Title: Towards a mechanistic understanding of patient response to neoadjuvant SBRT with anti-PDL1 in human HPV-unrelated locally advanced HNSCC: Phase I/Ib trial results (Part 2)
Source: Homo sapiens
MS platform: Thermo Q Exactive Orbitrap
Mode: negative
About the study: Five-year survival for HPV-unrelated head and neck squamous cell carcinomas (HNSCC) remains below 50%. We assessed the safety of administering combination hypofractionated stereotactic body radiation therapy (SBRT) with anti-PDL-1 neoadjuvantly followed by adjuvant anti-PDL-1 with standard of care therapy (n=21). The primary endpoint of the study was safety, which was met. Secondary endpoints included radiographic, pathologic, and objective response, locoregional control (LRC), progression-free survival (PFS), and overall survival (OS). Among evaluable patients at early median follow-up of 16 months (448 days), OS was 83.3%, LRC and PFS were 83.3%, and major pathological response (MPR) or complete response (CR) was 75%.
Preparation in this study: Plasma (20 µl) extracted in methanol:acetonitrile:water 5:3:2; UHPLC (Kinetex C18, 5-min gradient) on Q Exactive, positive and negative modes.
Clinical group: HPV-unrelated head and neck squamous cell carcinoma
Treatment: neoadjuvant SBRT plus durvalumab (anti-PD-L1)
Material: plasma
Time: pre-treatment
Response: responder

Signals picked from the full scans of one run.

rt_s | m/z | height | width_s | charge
43 | 800.709 | 7.5e4 | 2 | -
43 | 738.709 | 4.8e4 | 3 | -
43 | 884.711 | 4.1e4 | 3 | -
43 | 288.988 | 4.1e4 | 2 | -
43 | 336.930 | 3.7e4 | 5 | -
43 | 306.961 | 7.5e4 | 12 | -
43 | 169.011 | 4.6e4 | 2 | -
43 | 935.727 | 4.2e4 | 2 | -
44 | 91.029 | 1.6e5 | 3 | -
44 | 173.103 | 1.3e5 | 10 | -
44 | 118.968 | 1.1e5 | 3 | -
44 | 551.032 | 1.0e5 | 2 | -
44 | 456.972 | 1.0e5 | 3 | -
44 | 740.980 | 8.6e4 | 2 | -
44 | 510.944 | 7.1e4 | 3 | -
44 | 85.028 | 6.8e4 | 6 | -
44 | 403.000 | 5.7e4 | 2 | -
44 | 974.680 | 5.1e4 | 3 | -
44 | 268.942 | 4.9e4 | 4 | -
44 | 868.696 | 4.9e4 | 2 | -
44 | 769.011 | 4.6e4 | 2 | -
44 | 498.957 | 4.2e4 | 2 | -
44 | 241.091 | 4.2e4 | 8 | -
44 | 480.991 | 3.7e4 | 3 | -
44 | 822.982 | 3.7e4 | 2 | -
44 | 248.054 | 3.7e4 | 3 | -
44 | 280.978 | 3.7e4 | 3 | -
44 | 430.969 | 3.3e4 | 3 | -
44 | 308.956 | 3.2e4 | 5 | -
44 | 336.947 | 2.9e4 | 3 | -
44 | 658.976 | 2.0e5 | 3 | 1
44 | 672.992 | 1.8e5 | 2 | -
44 | 644.960 | 1.8e5 | 3 | -
44 | 156.990 | 1.4e5 | 4 | -
44 | 687.007 | 1.3e5 | 3 | -
44 | 619.020 | 1.3e5 | 3 | -
44 | 374.969 | 1.2e5 | 4 | -
44 | 388.985 | 1.2e5 | 3 | -
44 | 442.956 | 1.1e5 | 3 | -
44 | 360.953 | 1.1e5 | 3 | -
44 | 334.950 | 1.0e5 | 4 | -
44 | 306.981 | 9.7e4 | 4 | -
44 | 726.964 | 9.7e4 | 3 | -
44 | 524.959 | 8.2e4 | 3 | -
44 | 292.966 | 8.2e4 | 3 | -
44 | 224.023 | 7.7e4 | 3 | -
44 | 712.948 | 7.1e4 | 3 | -
44 | 538.975 | 7.1e4 | 3 | -
44 | 402.938 | 6.3e4 | 3 | -
44 | 470.987 | 5.9e4 | 3 | -
44 | 362.992 | 5.8e4 | 5 | -
44 | 592.947 | 5.8e4 | 3 | -
44 | 754.994 | 5.7e4 | 2 | -
44 | 320.997 | 5.6e4 | 3 | -
44 | 606.963 | 5.5e4 | 3 | -
44 | 266.963 | 5.4e4 | 4 | -
44 | 808.967 | 5.3e4 | 2 | -
44 | 688.964 | 4.5e4 | 2 | -
44 | 660.934 | 4.4e4 | 2 | -
44 | 620.977 | 4.0e4 | 3 | -
44 | 285.085 | 2.9e4 | 1 | -
44 | 124.000 | 2.5e4 | 3 | -
44 | 630.945 | 1.8e5 | 3 | 1
44 | 114.988 | 1.1e5 | 5 | -
44 | 115.919 | 1.1e5 | 8 | -
44 | 263.979 | 1.0e5 | 4 | -
44 | 85.039 | 6.2e4 | 14 | -
44 | 414.925 | 6.1e4 | 3 | -
44 | 484.940 | 5.0e4 | 3 | -
44 | 794.951 | 4.2e4 | 2 | -
44 | 271.070 | 4.1e4 | 3 | -
44 | 264.981 | 3.5e4 | 3 | -
44 | 674.950 | 3.2e4 | 1 | -
44 | 169.061 | 2.5e4 | 3 | -
44 | 160.953 | 2.1e4 | 16 | -
44 | 434.981 | 1.7e4 | 3 | -
45 | 616.929 | 1.8e5 | 2 | -
45 | 428.940 | 8.9e4 | 3 | -
45 | 578.931 | 6.1e4 | 3 | -
45 | 456.910 | 4.8e4 | 2 | -
45 | 308.916 | 4.1e4 | 4 | -
45 | 552.928 | 3.9e4 | 3 | -
45 | 538.913 | 3.3e4 | 2 | -
45 | 736.909 | 3.2e4 | 2 | -
45 | 109.985 | 2.7e4 | 4 | -
45 | 281.992 | 2.6e4 | 7 | -
45 | 606.899 | 2.6e4 | 2 | -
46 | 534.926 | 1.9e5 | 3 | -
46 | 452.923 | 1.7e5 | 2 | -
46 | 104.952 | 1.7e5 | 8 | -
46 | 320.935 | 1.4e5 | 3 | -
46 | 142.974 | 1.2e5 | 5 | -
46 | 238.931 | 1.1e5 | 4 | -
46 | 306.919 | 1.0e5 | 2 | -
46 | 602.914 | 9.2e4 | 2 | -
46 | 252.947 | 9.2e4 | 4 | -
46 | 520.910 | 8.9e4 | 2 | -
46 | 698.933 | 8.8e4 | 2 | -
46 | 254.926 | 8.7e4 | 4 | -
46 | 348.976 | 8.6e4 | 5 | -
46 | 128.958 | 7.7e4 | 6 | -
46 | 496.928 | 7.4e4 | 3 | -
46 | 684.917 | 7.2e4 | 2 | -
46 | 388.922 | 6.8e4 | 3 | -
46 | 466.975 | 6.8e4 | 2 | -
46 | 346.937 | 6.3e4 | 3 | -
46 | 564.916 | 5.4e4 | 3 | -
46 | 332.922 | 5.3e4 | 2 | -
46 | 600.934 | 5.3e4 | 2 | -
46 | 278.950 | 5.2e4 | 3 | -
46 | 654.907 | 5.1e4 | 1 | -
46 | 482.912 | 5.1e4 | 2 | -
46 | 670.901 | 4.9e4 | 2 | -
46 | 780.935 | 4.8e4 | 2 | -
46 | 588.897 | 4.7e4 | 2 | -
46 | 120.055 | 4.7e4 | 6 | -
46 | 264.934 | 4.5e4 | 4 | -
46 | 374.906 | 4.4e4 | 2 | -
46 | 470.925 | 4.0e4 | 3 | -
46 | 532.946 | 3.9e4 | 2 | -
46 | 766.921 | 3.9e4 | 2 | -
46 | 284.991 | 3.9e4 | 5 | -
46 | 240.928 | 3.8e4 | 2 | -
46 | 550.899 | 3.8e4 | 2 | -
46 | 506.932 | 3.7e4 | 3 | -
46 | 322.932 | 3.6e4 | 3 | -
46 | 278.996 | 3.6e4 | 3 | -
46 | 464.959 | 3.6e4 | 2 | -
46 | 646.919 | 3.5e4 | 3 | -
46 | 668.922 | 3.5e4 | 1 | -
46 | 520.948 | 3.5e4 | 2 | -
46 | 184.959 | 3.4e4 | 4 | -
46 | 790.881 | 3.3e4 | 1 | -
46 | 524.897 | 3.3e4 | 2 | -
46 | 632.903 | 3.0e4 | 2 | -
46 | 400.909 | 2.9e4 | 2 | -
46 | 620.915 | 2.9e4 | 2 | -
46 | 534.962 | 2.8e4 | 2 | -
46 | 281.073 | 2.6e4 | 4 | -
46 | 352.978 | 2.5e4 | 2 | -
46 | 442.894 | 2.4e4 | 2 | -
46 | 614.950 | 2.4e4 | 2 | -
46 | 246.960 | 2.3e4 | 6 | -
46 | 146.045 | 2.1e4 | 6 | -
46 | 366.993 | 2.1e4 | 2 | -
46 | 390.919 | 2.0e4 | 2 | -
46 | 370.957 | 1.9e5 | 4 | -
46 | 316.984 | 1.6e5 | 3 | -
46 | 384.973 | 1.3e5 | 4 | -
46 | 438.944 | 9.3e4 | 3 | -
46 | 452.960 | 8.1e4 | 3 | -
46 | 572.903 | 7.9e4 | 2 | -
46 | 398.988 | 7.4e4 | 4 | -
46 | 518.931 | 7.4e4 | 2 | -
46 | 504.915 | 7.2e4 | 3 | -
46 | 586.918 | 6.2e4 | 2 | -
46 | 382.956 | 5.9e4 | 4 | -
46 | 558.887 | 5.2e4 | 3 | -
46 | 450.943 | 4.9e4 | 3 | -
46 | 640.890 | 4.6e4 | 2 | -
46 | 722.894 | 4.4e4 | 2 | -
46 | 322.914 | 3.8e4 | 5 | -
46 | 708.878 | 3.4e4 | 2 | -
46 | 626.874 | 2.9e4 | 2 | -
46 | 546.962 | 2.7e4 | 2 | -
46 | 396.971 | 2.5e4 | 2 | -
46 | 694.862 | 2.1e4 | 1 | -
47 | 792.702 | 6.5e4 | 2 | -
47 | 860.688 | 3.9e4 | 2 | -
47 | 828.677 | 2.1e4 | 2 | -
47 | 372.915 | 2.0e4 | 2 | -
47 | 587.786 | 1.6e4 | 1 | -
47 | 83.049 | 2.0e5 | 3 | -
47 | 356.940 | 1.5e5 | 3 | -
47 | 368.940 | 1.3e5 | 4 | -
47 | 234.982 | 1.2e5 | 7 | -
47 | 422.912 | 1.1e5 | 3 | -
47 | 113.021 | 9.3e4 | 5 | -
47 | 436.928 | 8.9e4 | 3 | -
47 | 490.899 | 8.3e4 | 3 | -
47 | 229.019 | 7.5e4 | 2 | -
47 | 724.714 | 7.4e4 | 5 | -
47 | 424.928 | 6.2e4 | 3 | -
47 | 339.067 | 5.9e4 | 2 | -
47 | 462.905 | 5.4e4 | 3 | -
47 | 278.924 | 5.2e4 | 3 | -
47 | 530.892 | 3.3e4 | 3 | -
47 | 361.050 | 3.2e4 | 1 | -
47 | 544.908 | 3.1e4 | 3 | -
47 | 598.880 | 3.1e4 | 1 | -
47 | 210.936 | 2.8e4 | 3 | -
47 | 412.884 | 2.8e4 | 2 | -
47 | 81.033 | 2.6e4 | 3 | -
47 | 386.931 | 2.6e4 | 3 | -
47 | 346.911 | 2.5e4 | 3 | -
47 | 438.886 | 2.4e4 | 2 | -
47 | 848.754 | 2.3e4 | 3 | -
47 | 480.871 | 2.2e4 | 4 | -
47 | 407.054 | 2.2e4 | 1 | -
47 | 304.927 | 2.2e4 | 3 | -
47 | 830.676 | 2.2e4 | 4 | -
47 | 318.943 | 2.0e4 | 3 | -
47 | 185.081 | 2.0e4 | 2 | -
47 | 410.951 | 1.9e4 | 2 | -
48 | 408.933 | 4.7e4 | 3 | -
48 | 344.896 | 4.3e4 | 3 | -
48 | 528.876 | 3.7e4 | 2 | -
48 | 302.911 | 3.7e4 | 4 | -
48 | 476.921 | 3.6e4 | 3 | -
48 | 235.020 | 3.3e4 | 3 | -
48 | 370.899 | 3.1e4 | 3 | -
48 | 293.062 | 2.9e4 | 3 | -
48 | 225.074 | 2.7e4 | 6 | -
48 | 596.864 | 1.9e4 | 1 | -
48 | 364.940 | 1.3e4 | 3 | -
48 | 326.930 | 1.5e5 | 3 | -
48 | 300.953 | 1.4e5 | 3 | -
48 | 394.917 | 7.8e4 | 3 | -
48 | 276.908 | 7.4e4 | 2 | -
48 | 167.031 | 6.0e4 | 7 | -
48 | 128.979 | 5.6e4 | 4 | -
48 | 460.889 | 4.1e4 | 2 | -
48 | 314.969 | 3.7e4 | 4 | -
48 | 246.981 | 3.4e4 | 5 | -
48 | 316.901 | 3.3e4 | 3 | -
48 | 232.944 | 3.1e4 | 7 | -
48 | 99.924 | 2.8e4 | 9 | -
48 | 342.963 | 2.7e4 | 4 | -
48 | 500.881 | 2.3e4 | 2 | -
48 | 384.889 | 2.2e4 | 2 | -
48 | 358.912 | 2.0e4 | 2 | -
48 | 315.924 | 2.0e4 | 5 | -
48 | 242.943 | 1.8e4 | 3 | -
48 | 278.906 | 1.7e4 | 2 | -
48 | 296.963 | 1.7e4 | 4 | -
48 | 498.866 | 1.7e4 | 2 | -
48 | 324.914 | 1.3e5 | 3 | -
48 | 164.956 | 1.2e5 | 10 | -
48 | 272.958 | 1.1e5 | 4 | -
48 | 208.920 | 9.6e4 | 4 | -
48 | 340.946 | 8.1e4 | 4 | -
48 | 234.923 | 7.5e4 | 4 | -
48 | 160.934 | 7.3e4 | 2 | -
48 | 392.902 | 7.2e4 | 2 | -
48 | 364.907 | 4.5e4 | 3 | -
48 | 186.938 | 3.7e4 | 5 | -
48 | 432.894 | 3.4e4 | 2 | -
48 | 142.948 | 3.4e4 | 6 | -
48 | 210.918 | 3.2e4 | 4 | -
48 | 142.995 | 3.2e4 | 7 | -
48 | 274.916 | 3.0e4 | 3 | -
48 | 226.931 | 2.7e4 | 4 | -
48 | 290.924 | 2.6e4 | 4 | -
48 | 406.917 | 2.5e4 | 2 | -
48 | 206.897 | 2.4e4 | 6 | -
48 | 340.888 | 2.4e4 | 2 | -
48 | 342.904 | 2.2e4 | 2 | -
48 | 430.878 | 2.1e4 | 3 | -
48 | 144.922 | 2.1e4 | 5 | -
48 | 296.953 | 2.1e4 | 5 | -
48 | 382.873 | 2.0e4 | 2 | -
48 | 248.940 | 2.0e4 | 2 | -
48 | 294.940 | 1.9e4 | 9 | -
48 | 198.892 | 1.7e4 | 4 | -
48 | 168.951 | 1.7e4 | 4 | -
48 | 88.976 | 1.6e4 | 2 | -
48 | 159.938 | 1.5e4 | 3 | -
48 | 330.917 | 1.5e4 | 3 | -
49 | 256.927 | 1.6e5 | 4 | -
49 | 296.919 | 9.2e4 | 3 | -
49 | 230.947 | 7.4e4 | 4 | -
49 | 248.913 | 6.0e4 | 4 | -
49 | 362.891 | 4.3e4 | 3 | -
49 | 338.930 | 3.5e4 | 4 | -
49 | 182.922 | 3.0e4 | 5 | -
49 | 272.901 | 3.0e4 | 5 | -
49 | 314.885 | 2.9e4 | 3 | -
49 | 378.922 | 1.9e4 | 2 | -
49 | 402.883 | 1.9e4 | 3 | -
49 | 446.911 | 1.9e4 | 3 | -
49 | 318.897 | 1.7e4 | 4 | -
49 | 288.887 | 1.3e4 | 3 | -
49 | 247.056 | 1.2e4 | 4 | -
49 | 398.905 | 9.2e3 | 2 | -
49 | 94.979 | 1.6e5 | 11 | -
49 | 150.961 | 7.5e4 | 3 | -
49 | 162.967 | 5.3e4 | 6 | -
49 | 92.926 | 4.6e4 | 5 | -
49 | 206.928 | 4.0e4 | 5 | -
49 | 144.974 | 3.5e4 | 3 | -
49 | 118.950 | 3.4e4 | 5 | -
49 | 164.977 | 3.2e4 | 3 | -
49 | 94.924 | 3.1e4 | 6 | -
49 | 76.957 | 1.9e4 | 6 | -
49 | 714.685 | 1.9e4 | 8 | -
49 | 214.948 | 1.8e4 | 5 | -
49 | 248.895 | 1.3e4 | 3 | -
49 | 156.964 | 1.2e4 | 4 | -
50 | 100.984 | 1.4e5 | 5 | -
50 | 188.938 | 1.3e5 | 4 | -
50 | 180.925 | 1.0e5 | 5 | -
50 | 274.977 | 7.2e4 | 4 | -
50 | 294.903 | 7.1e4 | 4 | -
50 | 122.966 | 6.1e4 | 5 | -
50 | 268.924 | 5.8e4 | 4 | -
50 | 74.960 | 5.7e4 | 5 | -
50 | 270.943 | 5.1e4 | 4 | -
50 | 286.891 | 4.4e4 | 4 | -
50 | 246.898 | 3.9e4 | 4 | -
50 | 166.956 | 3.8e4 | 4 | -
50 | 292.945 | 3.8e4 | 11 | -
50 | 220.918 | 3.5e4 | 4 | -
50 | 310.935 | 3.4e4 | 4 | -
50 | 314.927 | 3.2e4 | 9 | -
50 | 222.936 | 2.9e4 | 5 | -
50 | 118.926 | 2.9e4 | 10 | -
50 | 129.018 | 2.8e4 | 10 | -
50 | 248.978 | 2.6e4 | 6 | -
50 | 204.913 | 2.5e4 | 4 | -
50 | 293.943 | 2.4e4 | 16 | -
50 | 115.000 | 2.3e4 | 5 | -
50 | 176.975 | 2.1e4 | 3 | -
50 | 262.929 | 2.0e4 | 4 | -
50 | 124.982 | 2.0e4 | 3 | -
50 | 380.940 | 1.9e4 | 4 | -
50 | 272.922 | 1.6e4 | 3 | -
50 | 264.908 | 1.4e4 | 3 | -
50 | 824.692 | 1.3e4 | 4 | -
50 | 220.944 | 1.2e4 | 4 | -
50 | 200.889 | 1.1e4 | 4 | -
50 | 332.935 | 9.2e3 | 3 | -
50 | 228.931 | 2.0e5 | 4 | -
50 | 204.970 | 1.2e5 | 5 | -
50 | 334.896 | 5.6e4 | 4 | -
50 | 270.960 | 3.9e4 | 6 | -
50 | 762.690 | 2.8e4 | 6 | -
50 | 224.915 | 2.4e4 | 4 | -
50 | 188.905 | 2.3e4 | 8 | -
50 | 352.862 | 2.2e4 | 4 | -
50 | 310.877 | 2.1e4 | 3 | -
50 | 244.963 | 1.8e4 | 3 | -
50 | 140.977 | 1.4e4 | 3 | -
50 | 176.983 | 1.4e4 | 6 | -
50 | 286.974 | 1.4e4 | 4 | -
50 | 376.907 | 1.3e4 | 3 | -
50 | 352.945 | 9.8e3 | 2 | -
50 | 312.927 | 8.1e3 | 3 | -
51 | 198.839 | 4.0e4 | 7 | -
51 | 244.906 | 3.2e4 | 4 | -
51 | 132.981 | 3.1e4 | 6 | -
51 | 230.986 | 2.8e4 | 4 | -
51 | 178.933 | 2.8e4 | 4 | -
51 | 154.927 | 2.6e4 | 6 | -
51 | 184.967 | 2.3e4 | 4 | -
51 | 222.915 | 2.3e4 | 4 | -
51 | 252.925 | 1.9e4 | 5 | -
51 | 200.954 | 1.9e4 | 4 | -
51 | 214.004 | 1.8e4 | 5 | -
51 | 184.949 | 1.7e4 | 6 | -
51 | 156.954 | 1.6e4 | 2 | -
51 | 116.948 | 1.1e4 | 3 | -
51 | 197.004 | 1.0e4 | 4 | -
51 | 116.958 | 9.1e3 | 3 | -
51 | 168.972 | 3.9e4 | 5 | -
51 | 182.988 | 3.4e4 | 5 | -
51 | 90.970 | 3.1e4 | 5 | -
51 | 158.943 | 2.7e4 | 4 | -
51 | 138.998 | 1.8e4 | 4 | -
51 | 156.920 | 1.6e4 | 4 | -
51 | 137.891 | 1.2e4 | 2 | -
51 | 235.987 | 8.1e3 | 3 | -
51 | 99.990 | 5.4e4 | 5 | -
51 | 148.043 | 4.7e4 | 3 | -
51 | 178.902 | 1.6e4 | 3 | -
51 | 194.905 | 1.3e4 | 3 | -
51 | 156.942 | 1.3e4 | 3 | -
52 | 136.890 | 1.1e5 | 3 | -
52 | 160.892 | 5.8e4 | 13 | -
52 | 135.893 | 3.8e4 | 3 | -
52 | 132.899 | 2.1e4 | 3 | -
52 | 226.830 | 1.5e4 | 2 | -
52 | 103.002 | 1.3e4 | 10 | -
52 | 290.903 | 1.3e4 | 3 | -
52 | 203.990 | 1.1e4 | 4 | -
52 | 160.938 | 1.0e4 | 4 | -
52 | 405.029 | 1.0e4 | 5 | -
52 | 138.909 | 9.5e3 | 3 | -
52 | 316.922 | 9.4e3 | 4 | -
52 | 117.003 | 9.1e3 | 4 | -
52 | 196.842 | 6.1e4 | 6 | -
52 | 248.054 | 5.7e4 | 2 | -
52 | 118.965 | 4.7e4 | 5 | -
52 | 202.048 | 4.5e4 | 2 | -
52 | 76.968 | 1.6e4 | 7 | -
53 | 198.074 | 1.7e5 | 2 | -
53 | 135.030 | 1.2e5 | 2 | -
53 | 740.710 | 4.3e4 | 7 | -
53 | 170.079 | 4.1e4 | 2 | -
53 | 238.067 | 2.4e4 | 3 | -
53 | 243.062 | 2.1e4 | 2 | -
